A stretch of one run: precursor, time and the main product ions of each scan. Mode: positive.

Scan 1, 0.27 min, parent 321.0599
strong (>30%): 173.0452 319.1024
medium (5-30%): 84.0500 126.0276 126.0582 140.0724 159.0793 161.0343 169.1035 169.9882 175.1234 184.0471 185.9638 198.0862 203.0517 230.0540 262.0767 321.0604

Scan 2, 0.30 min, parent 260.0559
strong (>30%): 119.0230 129.0074 143.0225 147.0182 159.0166 161.0340 173.0323 190.9929
medium (5-30%): 101.0129 125.0042 131.0222 145.0363 149.0147 154.9710 155.0233 172.9824 192.9891 219.0373

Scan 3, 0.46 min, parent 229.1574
strong (>30%): 70.0711 142.0900 229.1573
medium (5-30%): 84.0856 96.0849 105.0098 113.0125 114.0594 114.0952 116.0741 125.0787 131.0226 138.9734 161.0350 174.9868 196.0623 205.0193 227.1429

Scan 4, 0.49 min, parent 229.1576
strong (>30%): 142.0897 229.1581
medium (5-30%): 70.0720 84.0852 96.0853 98.9967 114.0585 116.0753 119.0230 125.0746 131.0232 143.0229 149.0332 177.0286 187.0127 196.0642 205.0177 227.1435

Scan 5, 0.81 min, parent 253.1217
strong (>30%): 136.0796 137.0496 234.9538
medium (5-30%): 84.0491 84.0851 86.1023 91.0607 98.9807 110.0749 120.0849 123.0475 130.0886 165.0570 182.0873 198.9291 216.9451 235.9538 236.9509

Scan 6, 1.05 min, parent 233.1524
strong (>30%): 74.0655 86.1008 110.0761 198.9339 216.9416
medium (5-30%): 75.0723 84.0861 120.0833 130.0933 132.1065 140.0059 142.1243 159.0022 169.1355 186.9373 187.1479 204.9498 208.9261

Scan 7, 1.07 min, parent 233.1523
strong (>30%): 74.0649 86.1013 198.9326 216.9436
medium (5-30%): 84.0863 84.9661 110.0760 130.0919 132.1053 141.1435 142.1254 167.9178 169.9353 174.9920 185.0880 187.1459 212.9247 230.9330

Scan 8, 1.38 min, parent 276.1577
strong (>30%): 234.9543
medium (5-30%): 86.1022 91.0602 132.1062 136.0797 143.1208 198.9340 216.9450 235.9545 236.9523 252.9654
weak (<5%): 116.0726 167.9201 189.1276 213.9267 218.9415 248.9434 253.9640

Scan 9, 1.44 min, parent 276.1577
strong (>30%): 234.9532
medium (5-30%): 86.0992 132.1053 136.0777 143.1224 198.9357 216.9448 235.9545 236.9529 252.9638
weak (<5%): 84.0853 110.0745 134.9485 152.9632 169.9387 212.9189 230.9305 263.9111

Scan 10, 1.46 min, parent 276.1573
strong (>30%): 234.9539
medium (5-30%): 86.1010 119.0522 132.1054 136.0786 143.1208 198.9344 216.9439 235.9546 236.9571 252.9651
weak (<5%): 91.0565 152.9564 169.9370 189.1276 199.9360 213.9255 254.9646

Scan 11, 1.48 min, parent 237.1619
strong (>30%): 107.0533 234.9531
medium (5-30%): 72.0866 121.0679 149.0626 168.9792 169.9353 174.9871 183.9154 185.9306 186.9391 198.9319 201.9247 203.9381 204.9486 216.9431 220.1357 235.0033

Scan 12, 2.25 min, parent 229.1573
strong (>30%): 70.0722 86.1012 116.0749
medium (5-30%): 69.0745 87.1046 117.0754 174.9909 191.9437 200.9518

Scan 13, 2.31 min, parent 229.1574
strong (>30%): 86.1020 116.0753
medium (5-30%): 70.0708 72.0871 117.0784 132.1040 229.1564
weak (<5%): 69.0770 84.9637 118.9466 170.9678

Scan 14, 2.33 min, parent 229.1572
strong (>30%): 70.0716 72.0864 86.1016 116.0744
medium (5-30%): 84.0861 156.9769
weak (<5%): 69.0755 84.9648 117.0807 130.0885 157.9774 186.9390 191.9485 200.9505

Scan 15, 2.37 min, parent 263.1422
strong (>30%): 137.0637
medium (5-30%): 70.0713 72.0878 132.0843 144.0835 159.0947 170.0631 179.0732 250.1443
weak (<5%): 86.1012 142.0682 234.9531

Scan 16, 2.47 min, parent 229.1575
strong (>30%): 70.0710 86.1013 116.0749
medium (5-30%): 72.0862
weak (<5%): 117.0786

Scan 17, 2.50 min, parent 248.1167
strong (>30%): 202.0749 215.0818 217.0989 230.1063 248.1167
medium (5-30%): 107.0520 130.0705 156.0843 187.0875 189.1041 203.0844 214.0728 216.0886 218.1056 231.1106
weak (<5%): 110.0770 136.0780 162.0592

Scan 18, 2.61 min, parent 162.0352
strong (>30%): 89.0435 116.0536 134.0641 144.0492
medium (5-30%): 91.0601 105.0521 106.0686 107.0540 117.0595 133.0560 143.0405 145.0554 146.0626 148.0104 148.0424
weak (<5%): 92.0548 115.0484 128.0274

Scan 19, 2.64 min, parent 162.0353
strong (>30%): 89.0435 116.0540 134.0638 144.0483
medium (5-30%): 106.0694 107.0545 117.0593 133.0557 145.0544
weak (<5%): 79.0583 91.0581 105.0507 119.0242 143.0405 146.0618 148.0110 148.0442

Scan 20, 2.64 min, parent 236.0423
strong (>30%): 162.0588
medium (5-30%): 116.0543 120.0840 134.0645 144.0484 148.0430 161.0511 192.0362 202.0188 208.0081 208.0285 210.0466 220.0289 228.0552
weak (<5%): 133.0562 146.0625 163.0609 233.9868

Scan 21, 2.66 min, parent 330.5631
strong (>30%): 162.0586 282.0310
medium (5-30%): 163.0618 190.0528 192.0367 202.0209 210.0460 220.0302 228.0581 238.0407 246.0095 254.0368 256.0523 264.0202
weak (<5%): 144.0483 208.0636 283.0327 300.0421

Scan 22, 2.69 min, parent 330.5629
strong (>30%): 162.0585 282.0306
medium (5-30%): 144.0485 163.0614 192.0363 202.0203 210.0461 220.0310 228.0565 238.0413 246.0095 254.0352 256.0515 264.0202 300.0411
weak (<5%): 134.0638 190.0527 236.0264

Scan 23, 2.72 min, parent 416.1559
strong (>30%): 162.0585 208.0638
medium (5-30%): 85.0330 99.0485 103.0436 110.0642 127.0424 145.0530 152.0750 163.0613 187.0632 190.0530 200.0724 203.1058 209.0660
weak (<5%): 109.0334 134.0633 218.0831

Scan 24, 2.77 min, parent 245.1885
strong (>30%): 86.1013 162.0579
medium (5-30%): 69.0769 84.0859 87.1043 120.0856 123.1216 134.0633 144.0497 155.1231 174.0256 192.0351 202.0207 210.0455 220.0322 228.0562 238.0404
weak (<5%): 209.0993

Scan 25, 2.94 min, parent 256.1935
strong (>30%): 220.1728 238.1825 256.1934
medium (5-30%): 221.1752 234.9535 239.1872
weak (<5%): 84.0843 94.0703 96.0850 105.0613 108.0847 110.0746 110.0999 120.0850 124.1169 225.0567 235.9535 252.9647

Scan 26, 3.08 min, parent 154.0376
strong (>30%): 128.0528 129.0609 130.0686 132.0479 146.0637
medium (5-30%): 102.0510 105.0503 117.0601 133.0544 147.0685
weak (<5%): 104.0531 118.0693 144.0475

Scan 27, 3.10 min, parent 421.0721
strong (>30%): 230.0161 248.0253 266.0355
medium (5-30%): 86.1018 110.0745 120.0852 136.0794 146.0663 186.0264 204.0373 222.0461 238.0426 240.0578 263.1414 267.0382 276.1997 339.2292 421.0760

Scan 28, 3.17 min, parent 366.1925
strong (>30%): 110.0764 120.0854 132.0838 136.0799 144.0847 159.0948 173.1324
medium (5-30%): 86.1017 104.0573 128.1116 130.0692 147.1181 162.0598 166.0636 170.0640 172.1208 217.1392 279.1349

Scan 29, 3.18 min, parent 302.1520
strong (>30%): 132.0843 159.0950
medium (5-30%): 114.0597 116.0743 130.0694 142.0689 144.0849 160.0994 170.0634
weak (<5%): 70.0707 125.0743 160.0800 285.1233

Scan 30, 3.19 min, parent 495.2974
strong (>30%): 495.2976
medium (5-30%): 112.1161 155.1217 225.0935 421.2139 452.2551 466.2709 467.2744 478.2706
weak (<5%): 100.0798 129.1421 229.2051 253.0880 271.0994 350.1766 422.2183 453.2611 479.2737

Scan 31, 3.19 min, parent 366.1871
strong (>30%): 144.0837 159.0948
medium (5-30%): 84.0861 86.1015 107.0527 110.0751 120.0838 129.1083 130.0685 132.0848 136.0803 142.0689 162.0588 166.0885 170.0632 173.1296 207.0634 221.1298

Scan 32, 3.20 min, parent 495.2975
strong (>30%): 495.2978
medium (5-30%): 112.1163 155.1213 225.0940 421.2137 452.2550 466.2711 467.2744 478.2705
weak (<5%): 100.0806 129.1427 229.2052 253.0879 271.0981 350.1765 422.2177 453.2585 479.2736

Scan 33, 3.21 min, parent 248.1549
strong (>30%): 155.1216 225.0938
medium (5-30%): 84.0855 91.0587 103.0590 107.0533 112.1164 113.0757 119.0530 120.0612 131.0533 156.1246 179.0886 182.0755 207.0835 210.0702 226.0966
weak (<5%): 104.0659

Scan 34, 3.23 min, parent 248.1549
strong (>30%): 155.1215 225.0934
medium (5-30%): 84.0860 91.0587 103.0582 104.0662 107.0534 112.1161 113.0753 119.0532 120.0613 131.0524 156.1250 179.0883 182.0756 207.0836 210.0704 226.0966

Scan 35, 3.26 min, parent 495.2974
strong (>30%): 495.2975
medium (5-30%): 112.1161 155.1217 225.0935 421.2134 452.2552 466.2709 467.2741 478.2709
weak (<5%): 100.0802 129.1425 229.2048 253.0885 271.0990 350.1758 422.2159 453.2595 479.2738

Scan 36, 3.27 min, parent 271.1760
strong (>30%): 107.0533 112.1164 150.0708 155.1219 191.0732
medium (5-30%): 84.0854 108.0555 113.0754 121.0691 129.1430 135.0473 148.0557 151.0765 163.0791 165.0941 206.1199 223.0302 229.2057

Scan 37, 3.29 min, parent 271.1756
strong (>30%): 107.0534 112.1161 150.0711 155.1212 191.0736
medium (5-30%): 84.0853 108.0568 113.0756 121.0681 129.1423 135.0476 151.0779 163.0793 165.0942 206.1204
weak (<5%): 105.0497 134.0760 148.0554

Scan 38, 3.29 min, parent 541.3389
strong (>30%): 191.0732 377.2560 541.3396
medium (5-30%): 112.1163 129.1427 151.0793 192.0769 248.1309 303.1736 319.2025 362.2452 378.2596 524.3124
weak (<5%): 155.1223 247.1471 277.1926 360.2300 393.2870

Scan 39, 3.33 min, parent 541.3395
strong (>30%): 191.0737 541.3397
medium (5-30%): 70.0717 112.1162 129.1425 136.0800 155.1224 192.0779 206.1214 247.1466 248.1306 319.2021 360.2293 362.2466 377.2552 378.2590 464.2528 524.3122

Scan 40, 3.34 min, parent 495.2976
strong (>30%): 265.0883 493.2832 495.2977
medium (5-30%): 100.0807 112.1163 129.1427 155.1215 225.0940 229.2062 251.0724 253.0875 266.0913 421.2139 452.2570 466.2715 467.2765 478.2720
weak (<5%): 350.1771

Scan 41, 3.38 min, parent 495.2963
strong (>30%): 495.2974
medium (5-30%): 112.1156 129.1429 155.1211 225.0939 229.1576 229.2040 251.0729 265.0884 421.2147 452.2579 466.2700 467.2767 478.2692 493.2811
weak (<5%): 100.0801 350.1740 479.2742

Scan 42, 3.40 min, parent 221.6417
strong (>30%): 107.0531 162.0584
medium (5-30%): 108.0567 116.0536 121.0684 134.0640 144.0484 148.0419 163.0610 206.1207
weak (<5%): 105.0495

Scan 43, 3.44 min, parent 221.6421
strong (>30%): 107.0532 162.0591
medium (5-30%): 95.0552 103.0597 108.0526 116.0541 134.0631 144.0488 148.0391 158.9713 163.0631 176.9831 194.9935 203.9860 206.1227
weak (<5%): 72.0871 92.0522 192.0375

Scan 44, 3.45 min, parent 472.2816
strong (>30%): 206.1205 236.1308 472.2817
medium (5-30%): 72.0866 107.0535 137.0633 205.1360 207.1235 235.1469 237.1344 250.1469 276.2093 277.1940 294.2198 306.2199 307.2052 324.2305 455.2552

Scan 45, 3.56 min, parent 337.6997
strong (>30%): 120.0847
medium (5-30%): 84.0864 86.1022 121.0872 130.0689 132.0834 143.0497 143.1225 147.1152 159.0956 175.0399 177.0602 177.1060 187.0876 207.0678 274.1186
weak (<5%): 103.0587 145.0323

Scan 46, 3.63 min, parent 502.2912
strong (>30%): 159.0943 236.1310 485.2658 502.2922
medium (5-30%): 70.0699 86.1010 120.0856 137.0638 177.0574 229.1567 235.1468 237.1340 250.1465 279.1342 306.2203 307.2036 324.2318 486.2730

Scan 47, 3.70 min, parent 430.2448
strong (>30%): 159.0685 216.1255
medium (5-30%): 86.1019 120.0830 123.1201 130.0688 136.0801 159.0951 159.1165 169.0798 173.1314 187.1107 201.1289 217.1286 255.1148 273.1256 388.1135 430.2452

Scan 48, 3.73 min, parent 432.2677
strong (>30%): 86.1011 136.0797 147.1177 159.0950 187.1114 215.1066 279.0999
medium (5-30%): 120.0861 129.1051 130.0898 173.1327 201.1261 216.1257 249.1636 251.1064 260.1999 273.1273 378.1666

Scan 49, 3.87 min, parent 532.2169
strong (>30%): 532.2158
medium (5-30%): 86.1018 110.0755 116.0740 120.0841 159.0952 173.1325 201.1254 245.1543 257.1438 263.1410
weak (<5%): 70.0711 155.0855 171.1161 268.1677 335.2460 460.2492 530.2001

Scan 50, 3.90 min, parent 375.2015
strong (>30%): 303.1799 375.1999
medium (5-30%): 110.0747 120.0837 159.0972 304.1870
weak (<5%): 86.1014 170.0661 229.1231

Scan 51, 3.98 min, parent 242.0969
strong (>30%): 137.0636 179.0056 197.0153
medium (5-30%): 94.0465 122.0403 138.0670 150.0711 160.9949 174.0475 211.0778 215.0264 229.0883
weak (<5%): 161.9977 187.0790 193.0191 205.0887 210.0211 242.0972

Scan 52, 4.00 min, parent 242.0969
strong (>30%): 137.0631 179.0051 197.0159
medium (5-30%): 94.0466 122.0403 138.0662 150.0714 160.9944 174.0497 187.0812 205.0882 211.0305 211.0770 215.0265 229.0911 238.0164
weak (<5%): 162.0017 180.0133

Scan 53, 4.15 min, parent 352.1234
strong (>30%): 227.1092
medium (5-30%): 211.1152 228.1122 229.1246
weak (<5%): 199.1154 213.1644 315.2002

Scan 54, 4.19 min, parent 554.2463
strong (>30%): 554.2470
medium (5-30%): 518.2263 536.2369 537.2388
weak (<5%): 337.2560 462.2687 500.2144 501.2213 519.2289 520.2254 538.2361 552.2329

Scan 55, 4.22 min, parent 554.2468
strong (>30%): 554.2469
medium (5-30%): 518.2255 536.2363 537.2388
weak (<5%): 462.2663 500.2156 519.2281 520.2264 538.2394 545.2437

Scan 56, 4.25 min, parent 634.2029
strong (>30%): 536.2357 537.2382
medium (5-30%): 538.2378 554.2465
weak (<5%): 518.2254 522.2448 534.2188 555.2505

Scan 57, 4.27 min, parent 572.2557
strong (>30%): 184.0762 516.1875 534.1994 536.2324 552.2063 554.2454 555.2488
medium (5-30%): 126.0252 337.2529 462.2709 480.2784 518.2243 535.1982 537.2439 553.2122 554.7449 570.2266 572.2512

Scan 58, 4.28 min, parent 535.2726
strong (>30%): 148.0075
medium (5-30%): 126.0257 337.2551 355.2628 395.2566 413.2679 462.2669 480.2786 484.2480 502.2606 503.2613 518.2238 519.2277 520.2679
weak (<5%): 159.1196 161.1366 463.2722 521.2707

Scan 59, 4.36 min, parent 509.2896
strong (>30%): 126.0261 384.2765 509.2892
medium (5-30%): 85.0338 144.1057 177.1670 195.1765 255.1747 259.1925 297.2097 330.1752 335.2382 353.2526 383.2928 385.2789 478.2663 507.2659 507.3119

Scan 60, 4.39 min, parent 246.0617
strong (>30%): 228.0505
medium (5-30%): 166.0696 172.0786 173.0435 173.0882 182.0637 183.0684 198.0565 201.0436 204.0533 212.0735 213.0797 229.0541 246.0615
weak (<5%): 167.0799 184.0771 194.0646 230.0459

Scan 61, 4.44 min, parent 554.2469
strong (>30%): 552.2302 554.2448
medium (5-30%): 518.2281 536.2343 537.2404 551.3360
weak (<5%): 126.0266 298.1904 337.2582 409.2351 427.2499 500.2178 534.2274 538.2411 552.3217

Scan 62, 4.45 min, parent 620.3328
strong (>30%): 148.0070 206.1205 277.1936 373.1766 395.2559 454.2699 464.2169 466.2320 472.2828 484.2510 502.2594 520.2720
medium (5-30%): 455.2657 465.2230 485.2495 521.2709 538.2757 620.3358

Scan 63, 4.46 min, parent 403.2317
strong (>30%): 331.2106 403.2313
medium (5-30%): 332.2144

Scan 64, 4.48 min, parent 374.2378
strong (>30%): 81.0752 95.0901 107.0900 109.1053 121.1054 135.1208 161.1364 279.2341 295.2123 313.2206
medium (5-30%): 119.0893 123.1213 131.0891 133.1049 145.1050 147.1201 149.1365 261.2239

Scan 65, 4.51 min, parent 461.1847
strong (>30%): 130.0533 148.0643 461.1862
medium (5-30%): 84.0513 102.0600 110.0746 120.0846 121.1048 126.0240 131.0575 137.0634 159.1202 364.1450 372.1544 372.6548 373.1439 384.1525 459.2871

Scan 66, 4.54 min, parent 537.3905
strong (>30%): 148.0080 483.3604 501.3686 537.3901
medium (5-30%): 84.0851 129.1060 130.0901 147.1169 227.1462 319.2442 337.2540 338.2615 484.3625 502.2611 502.3740 519.3811 520.2656 520.3864

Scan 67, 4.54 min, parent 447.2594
strong (>30%): 375.2368 447.2587
medium (5-30%): 107.0919 110.0739 133.0365 135.1213 136.0657 157.1055 159.1234 161.1369 177.0577 253.1982 351.1894 369.1976 376.2417 445.2568
weak (<5%): 81.0768 375.1895

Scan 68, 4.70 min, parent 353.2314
strong (>30%): 353.2318
medium (5-30%): 95.0886 98.9807 116.9857 119.0894 123.0483 133.1026 135.1193 147.1196 149.1339 159.1205 190.9889 351.2157
weak (<5%): 136.0422 145.1030 179.0350 213.1668 223.1285

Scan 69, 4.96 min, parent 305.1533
strong (>30%): 206.1174 215.1223 224.1283 233.1328
medium (5-30%): 98.9793 105.0733 107.0909 147.1198 148.0801 159.0017 159.1212 197.1104 225.1315 242.1373 251.0967 251.1424 260.1454 269.1046

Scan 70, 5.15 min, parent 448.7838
strong (>30%): 429.2336 447.2427
medium (5-30%): 135.1208 147.1208 159.1207 161.1363 355.2646 356.2701 373.2765 411.2224 430.2380 445.2278 446.2791
weak (<5%): 133.1049 195.1406 337.2560 410.2614 446.7823

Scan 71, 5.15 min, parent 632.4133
strong (>30%): 447.2430 632.4144
medium (5-30%): 159.1204 355.2651 356.2679 373.2758 429.2324 448.2460 465.2522
weak (<5%): 161.1356 337.2543 410.2597 419.2663 437.2785 446.2806 446.7819 623.4081 623.9135

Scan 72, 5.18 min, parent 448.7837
strong (>30%): 429.2322 447.2429
medium (5-30%): 159.1213 161.1359 355.2653 411.2233 430.2349 445.2277 446.2822 446.7830
weak (<5%): 133.1043 135.1200 147.1194 173.1359 195.1402 356.2688 373.2780 410.2601

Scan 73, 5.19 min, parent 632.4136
strong (>30%): 355.2646 447.2428 632.4135
medium (5-30%): 159.1207 337.2543 356.2679 373.2755 429.2320 448.2461 465.2534
weak (<5%): 195.1407 410.2609 411.2222 445.2264 446.2831 466.2548 623.4116 623.9099

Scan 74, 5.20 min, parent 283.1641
strong (>30%): 206.1174 215.1228 224.1276 233.1333
medium (5-30%): 95.0905 105.0740 119.0897 145.1046 147.1198 159.1208 161.1361 187.1090 190.0967 191.1098 196.0980 197.1114 200.1180 269.1080

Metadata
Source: Mus musculus
Acquired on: impact
Sample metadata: method: LC-MS C18 positive ESI, maXis Impact; material: feces; latitude and longitude as deposited: 32.84 N, 117.26 W; treatment: uninfected control; extract: 50% methanol; health: healthy; time: day 3 post-infection; infection phase: post
Tags: Chagas, fecal, Trypanosoma cruzi
Repository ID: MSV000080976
